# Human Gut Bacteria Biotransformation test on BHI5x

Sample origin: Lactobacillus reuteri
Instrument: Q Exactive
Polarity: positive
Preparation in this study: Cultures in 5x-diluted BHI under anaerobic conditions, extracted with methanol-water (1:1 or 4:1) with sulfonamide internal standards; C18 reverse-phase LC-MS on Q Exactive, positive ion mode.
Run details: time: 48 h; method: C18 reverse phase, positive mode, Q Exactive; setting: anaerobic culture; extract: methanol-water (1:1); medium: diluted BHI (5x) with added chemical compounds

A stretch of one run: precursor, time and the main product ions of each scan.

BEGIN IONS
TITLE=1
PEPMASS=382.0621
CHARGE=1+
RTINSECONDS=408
84.9600 48
313.0388 15
331.0495 22
341.0340 100
349.0604 3
359.0445 25
END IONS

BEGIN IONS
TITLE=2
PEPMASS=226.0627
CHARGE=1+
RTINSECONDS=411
58.9843 2
64.0749 2
74.9377 2
79.0974 2
84.9600 25
97.0492 2
98.9613 3
102.9705 3
103.9396 3
114.9567 21
115.9644 9
116.0027 2
116.9721 8
117.9802 17
125.9864 3
126.9549 4
132.9669 5
139.9883 4
140.9960 6
143.9596 15
143.9973 30
144.9665 3
161.9462 12
161.9702 33
162.0078 26
180.1762 3
184.9608 4
184.9858 3
185.0236 2
185.1291 3
226.0630 100
END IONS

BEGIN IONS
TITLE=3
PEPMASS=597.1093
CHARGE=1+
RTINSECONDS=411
84.9599 28
89.0600 3
295.0280 3
313.0398 16
331.0492 17
341.0341 100
359.0448 28
END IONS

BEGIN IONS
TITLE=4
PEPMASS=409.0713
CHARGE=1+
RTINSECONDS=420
70.0657 5
154.1638 3
155.1861 4
193.0172 9
211.0278 9
237.0073 7
239.7726 3
309.0079 4
327.0183 19
334.9233 3
345.0295 35
363.0398 100
381.0504 14
END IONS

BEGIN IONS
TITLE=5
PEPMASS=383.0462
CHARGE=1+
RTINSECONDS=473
55.9351 5
72.9377 4
120.0573 67
152.9198 4
178.9794 39
190.9798 5
194.0035 4
194.9742 16
196.9899 12
212.1262 3
219.9825 34
220.0028 5
220.9534 4
222.9696 100
237.9928 7
238.9624 3
240.9793 19
280.1451 6
296.0134 9
314.0242 27
342.0195 16
360.0308 6
360.2512 10
379.6996 3
END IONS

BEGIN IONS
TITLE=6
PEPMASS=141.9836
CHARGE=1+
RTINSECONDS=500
59.9308 11
71.0691 6
77.9965 4
86.0039 4
87.0015 6
98.0135 7
100.9569 24
102.0646 3
113.1076 7
118.9676 100
141.9838 6
END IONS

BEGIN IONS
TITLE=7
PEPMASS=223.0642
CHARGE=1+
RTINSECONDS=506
57.0705 5
77.9131 5
91.0578 6
96.9717 9
105.8849 5
110.0377 5
112.9671 10
140.9617 30
149.0238 15
158.9719 20
171.0148 6
176.9808 60
181.9864 11
194.9918 9
199.9970 61
207.0329 10
209.0121 21
223.0641 100
END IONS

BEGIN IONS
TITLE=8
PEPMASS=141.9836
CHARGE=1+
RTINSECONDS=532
59.9309 11
60.0448 3
83.0497 4
86.0037 5
100.9571 18
101.0597 4
113.1074 6
118.9677 100
125.1156 4
141.9837 5
END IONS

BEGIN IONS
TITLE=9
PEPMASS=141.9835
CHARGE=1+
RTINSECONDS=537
59.9308 10
70.0656 4
86.0038 8
87.0019 4
98.0135 5
100.9570 17
101.0035 3
113.1076 3
118.9676 100
128.9632 4
141.9836 6
END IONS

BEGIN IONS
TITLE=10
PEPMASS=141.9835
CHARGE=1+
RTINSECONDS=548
59.9308 14
86.0038 9
87.0019 5
100.9568 22
113.1076 4
118.9676 100
128.9626 3
141.9836 9
END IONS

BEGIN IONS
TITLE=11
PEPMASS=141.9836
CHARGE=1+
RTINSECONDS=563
59.9308 14
76.9985 3
86.0039 9
87.0017 5
98.0136 3
100.9572 22
101.0599 3
118.9676 100
128.9633 4
141.9830 9
END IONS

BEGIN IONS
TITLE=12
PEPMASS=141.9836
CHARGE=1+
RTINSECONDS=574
59.9308 15
71.0690 4
76.9989 3
84.9962 3
86.0039 6
87.0016 6
89.0084 4
100.9572 29
101.0257 3
101.0597 4
113.1077 7
114.0914 3
118.9677 100
125.1157 4
128.9632 4
141.9841 14
END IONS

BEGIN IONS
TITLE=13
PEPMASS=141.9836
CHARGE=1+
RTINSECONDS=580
59.9307 12
60.0449 4
83.0494 3
86.0039 8
87.0016 4
98.0135 5
100.9571 19
101.0603 4
118.9676 100
128.9632 4
141.9839 8
END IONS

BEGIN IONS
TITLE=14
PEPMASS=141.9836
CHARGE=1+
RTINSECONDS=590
59.9307 13
86.0036 5
89.0081 4
98.0139 3
100.9570 25
118.9676 100
141.9837 6
END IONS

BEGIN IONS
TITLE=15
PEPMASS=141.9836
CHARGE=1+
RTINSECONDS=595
59.9308 12
76.9988 5
86.0039 9
87.0015 5
100.9571 19
113.1077 5
118.9676 100
141.9838 7
END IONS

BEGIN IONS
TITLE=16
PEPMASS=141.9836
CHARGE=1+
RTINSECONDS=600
59.9309 16
76.9989 5
86.0038 10
98.0136 6
100.9570 26
101.0600 5
113.1075 3
118.9676 100
128.9632 4
141.9839 8
END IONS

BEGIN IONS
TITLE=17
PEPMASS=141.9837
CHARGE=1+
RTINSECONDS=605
59.9308 12
60.0449 3
70.0656 3
76.9990 5
86.0039 6
87.0015 3
98.0132 4
100.9570 20
118.9676 100
128.9632 4
141.9837 9
END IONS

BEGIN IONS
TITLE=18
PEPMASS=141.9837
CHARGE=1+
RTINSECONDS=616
59.9310 10
60.0452 3
86.0039 5
87.0019 3
100.9569 24
118.9677 100
141.9837 9
END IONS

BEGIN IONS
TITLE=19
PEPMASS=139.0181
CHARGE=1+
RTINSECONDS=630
56.9654 100
97.9915 10
END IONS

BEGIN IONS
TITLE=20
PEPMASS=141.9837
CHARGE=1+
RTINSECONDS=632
59.9308 13
70.0655 6
77.9967 4
87.0016 5
98.0966 4
100.9571 18
118.9677 100
125.1154 4
141.9837 11
END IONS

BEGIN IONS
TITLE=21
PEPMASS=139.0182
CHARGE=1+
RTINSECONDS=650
56.9654 100
97.9916 10
END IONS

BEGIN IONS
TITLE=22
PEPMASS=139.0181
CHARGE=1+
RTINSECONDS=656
56.9654 100
97.0648 3
97.9915 9
98.0965 6
111.0918 5
END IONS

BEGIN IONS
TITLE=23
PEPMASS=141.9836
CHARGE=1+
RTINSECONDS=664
59.9308 17
72.0816 4
86.0039 7
98.0135 11
100.9571 22
118.9676 100
128.9635 5
141.9838 13
END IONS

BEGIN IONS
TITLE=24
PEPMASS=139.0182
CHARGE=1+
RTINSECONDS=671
56.9654 100
97.9915 10
END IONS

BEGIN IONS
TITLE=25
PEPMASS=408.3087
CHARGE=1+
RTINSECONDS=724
56.9356 5
57.0706 5
81.0189 100
94.0266 31
108.0419 6
123.0656 4
136.0733 10
150.0891 14
164.1048 13
178.1205 16
185.2044 4
192.1362 6
203.8715 4
206.1525 12
213.7990 4
220.1680 5
221.1751 30
236.1631 9
250.1784 91
251.0474 5
266.1733 36
406.2943 8
END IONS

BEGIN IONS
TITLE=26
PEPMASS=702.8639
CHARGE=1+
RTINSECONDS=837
90.9768 62
158.9644 62
226.9518 100
362.9282 12
END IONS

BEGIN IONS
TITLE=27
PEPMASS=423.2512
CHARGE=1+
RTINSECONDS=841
84.9601 6
174.9901 3
189.0057 4
295.1946 32
313.2055 100
331.2163 28
336.2217 9
341.1994 6
354.2334 3
359.2091 7
377.2208 3
END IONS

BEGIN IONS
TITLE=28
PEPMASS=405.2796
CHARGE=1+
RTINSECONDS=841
323.2261 51
341.2368 100
359.2470 17
364.2522 9
END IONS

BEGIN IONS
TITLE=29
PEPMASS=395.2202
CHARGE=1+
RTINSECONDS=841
91.8874 4
116.9721 18
116.9849 8
131.0005 12
143.0005 5
145.0159 9
155.0367 6
156.9803 6
157.0155 5
158.9953 31
162.9891 5
167.0369 8
170.9950 20
171.0310 5
173.0112 34
174.9900 37
177.0060 8
181.0526 11
185.0111 18
187.0272 11
189.0061 32
195.0683 6
199.0268 13
203.0219 5
209.0838 8
213.0419 8
229.0744 6
303.1843 5
313.1677 57
313.2065 14
331.1784 100
331.2176 4
349.1922 29
354.1938 12
363.9485 5
END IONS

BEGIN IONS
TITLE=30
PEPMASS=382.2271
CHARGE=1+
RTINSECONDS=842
84.9600 9
128.0260 5
215.2260 6
232.9297 6
295.1933 37
313.2054 100
331.2178 30
336.8955 6
END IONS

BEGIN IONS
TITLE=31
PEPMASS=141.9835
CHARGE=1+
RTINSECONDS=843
59.9308 13
100.9569 24
118.9676 100
128.9631 4
141.9836 10
END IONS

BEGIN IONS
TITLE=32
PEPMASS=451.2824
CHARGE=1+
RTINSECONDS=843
84.9585 5
323.2261 46
341.2370 100
359.2475 19
364.2532 9
END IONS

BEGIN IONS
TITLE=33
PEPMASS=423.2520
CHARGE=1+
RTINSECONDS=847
84.9600 6
116.9724 3
158.9951 6
170.9954 4
173.0108 8
174.9904 7
177.0057 4
185.0111 4
187.0267 3
189.0060 7
295.1948 29
313.2055 100
331.2162 31
336.2215 8
341.2000 10
359.2101 13
377.2196 4
END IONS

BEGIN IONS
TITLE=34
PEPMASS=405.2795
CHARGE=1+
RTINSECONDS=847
312.1856 5
313.2074 5
323.2264 50
341.2370 100
359.2476 18
364.2525 7
END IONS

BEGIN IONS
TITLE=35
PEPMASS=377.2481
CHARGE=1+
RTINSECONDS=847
57.0705 6
71.0861 3
149.0236 5
295.1947 37
313.2057 100
331.2160 28
336.2220 7
END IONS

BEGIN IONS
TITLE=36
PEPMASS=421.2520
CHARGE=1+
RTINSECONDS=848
71.0860 3
251.0822 4
335.1677 16
337.1829 25
339.1983 44
355.1927 11
357.2094 100
375.2199 24
380.2269 12
398.2368 4
END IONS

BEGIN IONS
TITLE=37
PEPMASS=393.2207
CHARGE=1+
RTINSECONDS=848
149.0238 4
307.1361 14
309.1517 25
311.1674 40
327.1612 7
329.1782 100
347.1887 26
352.1945 10
END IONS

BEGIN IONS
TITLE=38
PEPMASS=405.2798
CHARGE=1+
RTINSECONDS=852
57.0704 3
312.1865 4
313.2048 4
321.1909 4
323.2261 48
341.2370 100
359.2474 17
364.2537 9
END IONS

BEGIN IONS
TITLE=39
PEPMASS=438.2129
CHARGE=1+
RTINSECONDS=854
55.9350 34
71.9298 15
72.9376 31
73.9454 7
89.9403 8
90.9479 28
105.9350 9
107.9505 9
113.9640 63
113.9763 21
115.9555 7
116.9637 7
118.9428 7
128.9636 10
129.9713 18
131.9745 7
131.9872 12
133.9663 12
141.9590 100
142.0081 7
147.9819 6
151.9773 10
159.9696 43
160.9908 5
175.0065 6
176.9858 6
185.9972 7
266.1696 10
310.1595 35
315.1634 9
333.1746 20
342.1494 7
351.1847 10
356.1909 7
392.1865 6
397.1890 9
END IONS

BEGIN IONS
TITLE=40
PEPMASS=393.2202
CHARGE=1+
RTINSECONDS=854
149.0240 6
150.0268 5
307.1365 14
309.1519 32
311.1668 38
327.1620 10
329.1778 100
347.1889 26
352.1935 9
END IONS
